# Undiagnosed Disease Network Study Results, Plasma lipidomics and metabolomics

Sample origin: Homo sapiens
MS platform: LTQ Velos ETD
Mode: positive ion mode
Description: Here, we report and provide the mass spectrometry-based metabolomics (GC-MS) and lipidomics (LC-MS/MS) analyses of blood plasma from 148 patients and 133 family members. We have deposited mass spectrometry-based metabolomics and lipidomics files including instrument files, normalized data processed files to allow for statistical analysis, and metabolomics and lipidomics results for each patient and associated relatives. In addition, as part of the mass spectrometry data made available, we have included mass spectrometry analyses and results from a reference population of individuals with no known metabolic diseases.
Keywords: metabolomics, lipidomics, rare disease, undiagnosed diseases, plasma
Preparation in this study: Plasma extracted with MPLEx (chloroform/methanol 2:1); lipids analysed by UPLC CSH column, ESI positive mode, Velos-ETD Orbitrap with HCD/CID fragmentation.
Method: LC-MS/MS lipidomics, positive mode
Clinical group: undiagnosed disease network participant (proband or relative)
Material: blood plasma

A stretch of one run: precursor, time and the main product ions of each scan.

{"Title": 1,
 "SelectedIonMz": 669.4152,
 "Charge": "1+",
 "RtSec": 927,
 "mz": [126.9176, 178.8768, 302.9035, 314.8368, 393.1927, 499.2377, 555.3015, 573.4697],
 "intensity": [20, 21, 22, 17, 19, 91, 100, 21]}

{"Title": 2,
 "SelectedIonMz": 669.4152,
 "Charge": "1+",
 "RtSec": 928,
 "mz": [184.0286, 265.1790, 414.2712, 429.4026, 476.1674, 551.3671, 581.6215, 584.9860, 609.4879, 610.7017, 611.4669, 651.0502, 651.7935, 652.5214],
 "intensity": [16, 24, 14, 22, 18, 18, 28, 30, 19, 31, 100, 53, 20, 46]}

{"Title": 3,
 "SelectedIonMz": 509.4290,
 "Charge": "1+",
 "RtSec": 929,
 "mz": [154.0266, 356.1803, 357.3018, 449.3018, 478.2933, 491.3501],
 "intensity": [24, 100, 4, 3, 27, 2]}

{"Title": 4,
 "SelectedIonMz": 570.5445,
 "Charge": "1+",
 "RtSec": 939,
 "mz": [121.1045, 123.0504, 125.1087, 135.1174, 137.1279, 149.0288, 163.1563, 225.1513, 254.2594, 271.2555, 272.2908, 328.3388, 496.5987, 553.4465],
 "intensity": [4, 5, 4, 11, 4, 8, 3, 45, 20, 6, 100, 12, 11, 4]}

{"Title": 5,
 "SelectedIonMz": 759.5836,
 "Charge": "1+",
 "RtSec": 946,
 "mz": [183.9309, 503.3805, 570.6411, 572.5646, 574.5900, 618.5535, 635.3990, 694.4266, 697.5716, 699.5855, 700.5038, 701.6084, 731.5572, 741.7954],
 "intensity": [50, 17, 55, 19, 17, 30, 30, 18, 21, 56, 100, 40, 27, 52]}

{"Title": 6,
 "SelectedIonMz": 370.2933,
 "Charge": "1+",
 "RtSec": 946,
 "mz": [81.0188, 95.1271, 98.0528, 123.0457, 123.9586, 135.0914, 154.0647, 190.0475, 199.1078, 217.0823, 234.2535, 243.0945, 310.3245, 339.3062],
 "intensity": [16, 5, 9, 100, 4, 5, 44, 4, 30, 15, 3, 4, 4, 10]}

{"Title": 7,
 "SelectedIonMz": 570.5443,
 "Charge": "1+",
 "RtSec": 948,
 "mz": [120.9972, 123.1161, 135.0148, 137.0424, 149.0464, 151.0758, 163.1133, 207.1635, 225.1710, 254.2649, 271.3355, 272.3018, 328.3606, 496.5101],
 "intensity": [5, 6, 11, 5, 9, 4, 4, 5, 44, 18, 5, 100, 12, 11]}

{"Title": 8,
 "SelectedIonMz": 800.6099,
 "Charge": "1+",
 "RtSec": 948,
 "mz": [146.9816, 184.0731, 286.9629, 390.1360, 394.1266, 544.1203, 570.5466, 575.1598, 595.4722, 617.4525, 653.1824, 712.4946, 713.4944, 741.4449],
 "intensity": [43, 51, 4, 3, 3, 3, 11, 4, 19, 100, 3, 7, 7, 11]}

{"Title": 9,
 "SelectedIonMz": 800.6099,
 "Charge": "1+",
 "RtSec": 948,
 "mz": [183.9978, 230.9853, 570.5335, 617.3674, 646.4062, 712.5170, 713.4561, 741.3045, 742.4589],
 "intensity": [5, 6, 7, 13, 5, 7, 5, 100, 3]}

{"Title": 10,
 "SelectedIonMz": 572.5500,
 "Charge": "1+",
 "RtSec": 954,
 "mz": [123.1045, 135.0292, 137.0378, 225.1149, 226.1477, 227.1892, 254.2461, 255.2655, 272.2581, 273.2667, 328.2641, 329.2719, 497.4626, 515.4683],
 "intensity": [6, 12, 6, 47, 35, 6, 19, 16, 84, 100, 10, 14, 13, 7]}

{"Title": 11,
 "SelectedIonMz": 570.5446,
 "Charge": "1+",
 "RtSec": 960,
 "mz": [121.0693, 122.9764, 134.9980, 149.1201, 225.1273, 254.2468, 271.2646, 272.2535, 273.2485, 328.3162, 371.1609, 496.5241, 552.3203, 553.4232],
 "intensity": [6, 6, 14, 6, 52, 21, 9, 100, 5, 13, 6, 10, 8, 25]}

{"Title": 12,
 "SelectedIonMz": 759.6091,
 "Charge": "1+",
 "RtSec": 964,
 "mz": [183.9683, 299.0323, 487.3073, 523.2197, 576.4310, 618.5725, 621.1748, 635.2649, 700.4512, 701.5431, 724.6511, 730.5389, 741.6533, 742.5610],
 "intensity": [44, 12, 13, 18, 53, 23, 22, 12, 100, 26, 14, 16, 25, 16]}

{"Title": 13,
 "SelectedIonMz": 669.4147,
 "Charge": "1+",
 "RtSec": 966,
 "mz": [283.7522, 335.3332, 373.2872, 495.2684, 543.5076, 544.4800, 545.6497, 555.5409, 590.4557, 591.5096, 611.4774, 612.2449, 613.3980, 651.7589],
 "intensity": [5, 3, 3, 5, 3, 12, 17, 3, 5, 5, 100, 3, 14, 14]}

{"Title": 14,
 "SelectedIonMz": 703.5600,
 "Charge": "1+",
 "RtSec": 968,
 "mz": [184.0097, 184.9872, 186.0024, 684.4352, 685.4781],
 "intensity": [100, 28, 12, 3, 9]}

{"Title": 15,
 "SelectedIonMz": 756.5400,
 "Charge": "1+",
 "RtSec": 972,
 "mz": [124.9996, 184.0730, 185.0766, 186.0774],
 "intensity": [2, 100, 25, 10]}

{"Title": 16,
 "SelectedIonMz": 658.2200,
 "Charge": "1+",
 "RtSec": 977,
 "mz": [163.0601, 237.0789, 238.0795, 239.0754, 311.0972, 312.0980, 313.0952],
 "intensity": [7, 100, 29, 42, 5, 3, 4]}

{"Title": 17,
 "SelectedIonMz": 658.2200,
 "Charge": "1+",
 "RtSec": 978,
 "mz": [237.0204, 238.0560, 239.0280, 608.1902, 609.1039],
 "intensity": [12, 5, 7, 11, 100]}

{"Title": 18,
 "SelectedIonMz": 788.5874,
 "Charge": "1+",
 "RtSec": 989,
 "mz": [163.0852, 163.1595, 184.0730, 241.9772, 262.2510, 276.2794, 295.2585, 316.0035, 411.4809, 450.3026, 502.3304, 777.5341],
 "intensity": [3, 2, 100, 2, 3, 3, 2, 2, 3, 4, 10, 3]}

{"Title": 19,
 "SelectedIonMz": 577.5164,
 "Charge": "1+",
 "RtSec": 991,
 "mz": [121.0446, 123.0288, 135.0535, 137.0632, 149.1572, 151.0747, 163.1866, 237.2574, 239.1785, 247.2465, 265.2541, 321.3036, 503.4957, 577.5132],
 "intensity": [4, 6, 8, 6, 5, 4, 4, 14, 29, 13, 58, 10, 9, 100]}

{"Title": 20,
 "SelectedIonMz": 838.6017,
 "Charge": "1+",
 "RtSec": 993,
 "mz": [184.0034, 526.4142, 627.5010, 651.5654, 652.6564, 653.4659, 655.3983, 667.5764, 697.1094, 753.4214, 779.3961, 780.5092, 821.4557],
 "intensity": [2, 2, 3, 2, 3, 41, 4, 8, 3, 100, 9, 29, 2]}

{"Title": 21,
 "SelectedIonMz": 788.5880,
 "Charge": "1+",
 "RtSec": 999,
 "mz": [166.0531, 183.9980, 262.2531, 577.5643, 603.5511, 608.4678, 647.4654, 728.6143, 730.4964],
 "intensity": [2, 19, 3, 3, 10, 4, 22, 2, 100]}

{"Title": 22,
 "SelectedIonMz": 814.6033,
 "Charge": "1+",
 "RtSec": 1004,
 "mz": [107.0772, 154.0063, 184.0728, 209.8783, 320.2486, 397.6918, 428.5240, 616.7293, 631.4712, 652.5070, 675.4503],
 "intensity": [4, 4, 100, 4, 4, 4, 5, 4, 10, 5, 4]}

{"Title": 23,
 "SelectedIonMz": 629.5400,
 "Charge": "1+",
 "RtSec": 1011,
 "mz": [203.1320, 204.1460, 269.2433, 270.2386, 341.3248, 342.3129, 343.3036, 344.2266, 396.3357],
 "intensity": [4, 3, 6, 7, 72, 100, 32, 3, 2]}

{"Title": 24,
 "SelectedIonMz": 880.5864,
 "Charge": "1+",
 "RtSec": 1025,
 "mz": [478.3163, 480.3104, 502.3309, 524.3798, 526.4211, 600.1643, 624.2673, 625.3049, 819.6315, 820.6188, 821.4796, 844.5012, 863.7299, 880.5773],
 "intensity": [23, 28, 62, 30, 24, 77, 44, 24, 23, 100, 23, 40, 24, 51]}

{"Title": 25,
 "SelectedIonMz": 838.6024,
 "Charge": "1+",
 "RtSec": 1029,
 "mz": [652.8621, 653.5115, 778.5578, 779.6913, 780.4916],
 "intensity": [9, 100, 12, 3, 43]}

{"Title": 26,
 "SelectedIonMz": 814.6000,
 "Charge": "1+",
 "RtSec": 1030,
 "mz": [627.4779, 628.4830, 629.4562, 756.4733],
 "intensity": [12, 19, 100, 29]}

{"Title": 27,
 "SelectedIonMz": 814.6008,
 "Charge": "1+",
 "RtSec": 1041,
 "mz": [502.3415, 627.5392, 628.5905, 629.5270, 673.5111, 756.5139, 779.5629],
 "intensity": [3, 12, 18, 100, 9, 48, 2]}

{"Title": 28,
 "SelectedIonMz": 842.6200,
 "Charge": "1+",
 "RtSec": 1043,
 "mz": [464.4190, 502.4153, 528.4393, 600.2396, 757.5555, 782.6479, 783.5676, 784.6351, 804.4908, 805.5290, 806.5580, 824.7025, 825.7789, 829.7835],
 "intensity": [13, 19, 5, 23, 4, 13, 20, 41, 100, 25, 6, 5, 5, 4]}

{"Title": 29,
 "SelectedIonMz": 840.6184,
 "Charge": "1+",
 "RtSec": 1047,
 "mz": [653.5460, 654.7335, 655.5591, 716.7073, 755.3726, 779.3251, 780.3998, 781.4446, 782.5318, 783.1732, 804.5481, 805.4767, 808.5473, 840.6269],
 "intensity": [7, 6, 47, 4, 4, 5, 8, 25, 100, 4, 6, 7, 8, 6]}

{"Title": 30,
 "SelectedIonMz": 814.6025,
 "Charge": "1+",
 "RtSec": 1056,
 "mz": [121.9693, 184.0729, 341.3039, 342.3071, 343.3123, 517.1063, 557.7767, 570.8093, 612.9466, 629.5399, 630.7359, 695.6011, 696.8301],
 "intensity": [3, 100, 4, 12, 6, 3, 3, 3, 4, 28, 3, 3, 3]}

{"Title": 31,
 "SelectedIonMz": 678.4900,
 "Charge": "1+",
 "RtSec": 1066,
 "mz": [95.0851, 97.1008, 109.1009, 110.1042, 121.1007, 135.1169, 184.0729, 209.1895, 210.1931, 254.2553, 535.4714, 536.4739, 537.4777],
 "intensity": [3, 3, 4, 2, 2, 2, 11, 4, 3, 3, 11, 13, 100]}

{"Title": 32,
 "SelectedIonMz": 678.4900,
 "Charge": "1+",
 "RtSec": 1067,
 "mz": [535.4523, 536.5693, 537.4109],
 "intensity": [13, 19, 100]}

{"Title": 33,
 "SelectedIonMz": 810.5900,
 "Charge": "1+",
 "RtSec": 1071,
 "mz": [124.9996, 184.0731, 185.0766, 186.0773],
 "intensity": [4, 100, 22, 10]}

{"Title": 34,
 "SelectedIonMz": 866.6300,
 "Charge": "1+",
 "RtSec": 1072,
 "mz": [523.6208, 550.4445, 807.4980, 808.5647, 828.5808, 829.5327, 848.7732],
 "intensity": [3, 3, 12, 100, 13, 5, 5]}

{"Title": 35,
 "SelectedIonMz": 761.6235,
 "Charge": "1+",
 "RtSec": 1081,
 "mz": [183.9888, 478.3215, 502.4554, 504.3937, 505.4307, 520.6227, 523.0834, 526.3379, 609.9630, 621.4633, 634.1846, 703.5521, 732.6964, 743.4740],
 "intensity": [100, 28, 13, 9, 10, 9, 15, 11, 14, 31, 36, 27, 29, 56]}

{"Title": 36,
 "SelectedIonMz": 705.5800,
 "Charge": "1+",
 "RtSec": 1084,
 "mz": [124.9994, 184.0729, 185.0765, 186.0772],
 "intensity": [3, 100, 27, 10]}

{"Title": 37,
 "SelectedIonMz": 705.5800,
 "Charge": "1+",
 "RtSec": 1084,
 "mz": [184.0136, 185.0079, 186.0120, 686.5236, 687.4713],
 "intensity": [100, 27, 11, 5, 10]}

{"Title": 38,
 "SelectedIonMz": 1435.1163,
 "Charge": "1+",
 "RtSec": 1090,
 "mz": [685.5548, 703.5300, 717.7059, 732.5253, 746.5538, 835.6349, 886.5970, 915.5701],
 "intensity": [2, 55, 3, 73, 8, 2, 2, 100]}

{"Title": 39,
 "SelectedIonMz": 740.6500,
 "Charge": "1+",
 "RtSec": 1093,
 "mz": [183.9986, 184.9924, 185.9940, 599.4422, 710.6512, 722.5810],
 "intensity": [100, 29, 10, 3, 5, 12]}

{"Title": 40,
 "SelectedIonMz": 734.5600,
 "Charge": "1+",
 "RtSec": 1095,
 "mz": [184.0426, 185.0373, 186.0597],
 "intensity": [100, 31, 12]}

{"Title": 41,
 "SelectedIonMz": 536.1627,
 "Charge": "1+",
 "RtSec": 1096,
 "mz": [147.0654, 149.0446, 221.0840, 223.0634, 239.0946, 281.0507, 299.0610, 326.9652, 341.0173, 344.9757, 355.0691, 359.0280, 415.0360, 503.1071],
 "intensity": [21, 35, 13, 9, 3, 100, 43, 14, 16, 10, 3, 7, 45, 3]}

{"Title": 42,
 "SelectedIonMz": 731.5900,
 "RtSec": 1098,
 "mz": [124.9991, 184.0727, 185.0763, 186.0771, 237.0785, 238.0790],
 "intensity": [2, 100, 26, 10, 7, 3]}

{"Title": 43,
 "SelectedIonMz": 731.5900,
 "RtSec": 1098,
 "mz": [184.0021, 185.0614, 186.0046, 237.0628, 238.1888, 682.0966, 683.3044, 713.5519],
 "intensity": [100, 32, 12, 7, 2, 47, 2, 15]}

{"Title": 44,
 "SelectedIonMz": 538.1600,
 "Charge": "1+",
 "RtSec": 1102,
 "mz": [147.0652, 149.0444, 151.0411, 221.0837, 281.0504, 282.0508, 283.0476, 299.0610, 300.0611, 301.0582, 328.9622, 343.0149, 346.9736, 417.0335],
 "intensity": [36, 58, 16, 14, 80, 37, 100, 35, 17, 41, 25, 17, 17, 50]}

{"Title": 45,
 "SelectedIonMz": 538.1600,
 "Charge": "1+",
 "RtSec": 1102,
 "mz": [281.0252, 281.9957, 282.9817, 299.0489, 301.0601, 504.3394, 505.0237, 520.0984, 521.0099],
 "intensity": [13, 5, 15, 3, 2, 4, 45, 7, 100]}

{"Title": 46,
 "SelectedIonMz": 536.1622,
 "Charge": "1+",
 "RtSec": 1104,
 "mz": [147.0654, 149.0446, 167.0554, 221.0840, 223.0634, 239.0946, 281.0507, 299.0611, 326.9650, 341.0173, 344.9756, 359.0283, 415.0359, 503.1057],
 "intensity": [21, 34, 3, 13, 9, 3, 100, 44, 13, 16, 11, 6, 44, 2]}

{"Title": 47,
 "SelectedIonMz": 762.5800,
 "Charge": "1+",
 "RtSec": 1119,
 "mz": [124.9994, 184.0729, 185.0765, 186.0772, 187.0808],
 "intensity": [3, 100, 43, 46, 11]}

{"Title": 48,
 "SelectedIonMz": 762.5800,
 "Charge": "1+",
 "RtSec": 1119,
 "mz": [183.9802, 184.9808, 185.9681, 187.0180, 188.0566],
 "intensity": [100, 53, 48, 13, 2]}

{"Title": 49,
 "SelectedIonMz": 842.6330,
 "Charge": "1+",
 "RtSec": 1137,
 "mz": [124.0931, 146.9811, 157.8601, 170.9171, 173.9453, 184.0729, 230.1400, 307.8542, 350.4188, 530.1027, 637.5211, 659.4998, 782.0873, 783.4974],
 "intensity": [5, 21, 6, 5, 7, 100, 7, 7, 6, 5, 10, 84, 6, 7]}

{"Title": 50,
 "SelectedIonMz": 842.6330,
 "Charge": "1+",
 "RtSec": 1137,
 "mz": [184.0924, 657.5990, 659.4499, 783.4337, 784.6096],
 "intensity": [5, 7, 12, 85, 100]}

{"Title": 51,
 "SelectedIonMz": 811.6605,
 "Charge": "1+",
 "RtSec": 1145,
 "mz": [184.0321, 185.0791, 186.0146, 753.6246],
 "intensity": [100, 18, 4, 11]}

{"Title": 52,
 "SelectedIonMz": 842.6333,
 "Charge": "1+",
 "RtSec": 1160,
 "mz": [184.0146, 656.6887, 657.4993, 782.6125, 783.4829, 784.4880],
 "intensity": [10, 2, 11, 4, 23, 100]}

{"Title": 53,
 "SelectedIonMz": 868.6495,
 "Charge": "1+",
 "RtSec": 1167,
 "mz": [683.7328, 808.4877, 809.4433, 810.6084, 850.5159],
 "intensity": [4, 7, 4, 100, 2]}

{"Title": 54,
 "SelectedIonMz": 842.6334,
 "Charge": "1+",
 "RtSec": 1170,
 "mz": [184.0554, 462.4076, 528.3271, 653.6143, 657.6481, 701.2712, 782.4427, 783.5404, 784.6522, 824.7269, 842.6255],
 "intensity": [11, 5, 3, 2, 28, 6, 6, 67, 100, 4, 10]}

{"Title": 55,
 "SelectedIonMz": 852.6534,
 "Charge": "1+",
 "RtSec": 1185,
 "mz": [464.3971, 478.3980, 490.4415, 492.3703, 586.5174, 591.4346, 629.5588, 711.5844, 763.4005, 792.4130, 793.5361, 794.5986, 795.4585, 822.6395],
 "intensity": [10, 4, 6, 4, 6, 4, 4, 7, 8, 9, 25, 100, 4, 5]}

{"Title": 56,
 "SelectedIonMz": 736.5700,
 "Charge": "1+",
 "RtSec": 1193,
 "mz": [183.9970, 185.0080, 186.0183],
 "intensity": [100, 26, 12]}

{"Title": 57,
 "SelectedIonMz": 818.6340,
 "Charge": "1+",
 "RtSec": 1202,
 "mz": [183.9881, 677.6179, 759.5119, 760.5058],
 "intensity": [18, 3, 12, 100]}

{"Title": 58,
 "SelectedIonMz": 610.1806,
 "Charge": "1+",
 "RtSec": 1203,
 "mz": [147.0653, 149.0446, 221.0840, 239.0946, 266.9985, 281.0506, 285.0092, 299.0609, 326.9651, 355.0690, 400.9836, 415.0357, 418.9943, 489.0545],
 "intensity": [8, 12, 33, 6, 16, 23, 15, 10, 4, 100, 16, 10, 3, 3]}

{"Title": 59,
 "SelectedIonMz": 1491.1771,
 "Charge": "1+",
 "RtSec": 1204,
 "mz": [713.5544, 731.4895, 745.6283, 760.5168, 774.6015, 943.5256],
 "intensity": [3, 53, 3, 75, 9, 100]}

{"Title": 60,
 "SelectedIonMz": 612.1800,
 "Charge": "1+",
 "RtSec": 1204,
 "mz": [147.0652, 149.0445, 221.0838, 223.0802, 266.9983, 268.9954, 281.0504, 283.0476, 285.0092, 287.0062, 355.0690, 356.0697, 357.0670, 402.9813],
 "intensity": [16, 27, 50, 20, 25, 19, 28, 20, 24, 19, 66, 46, 100, 26]}
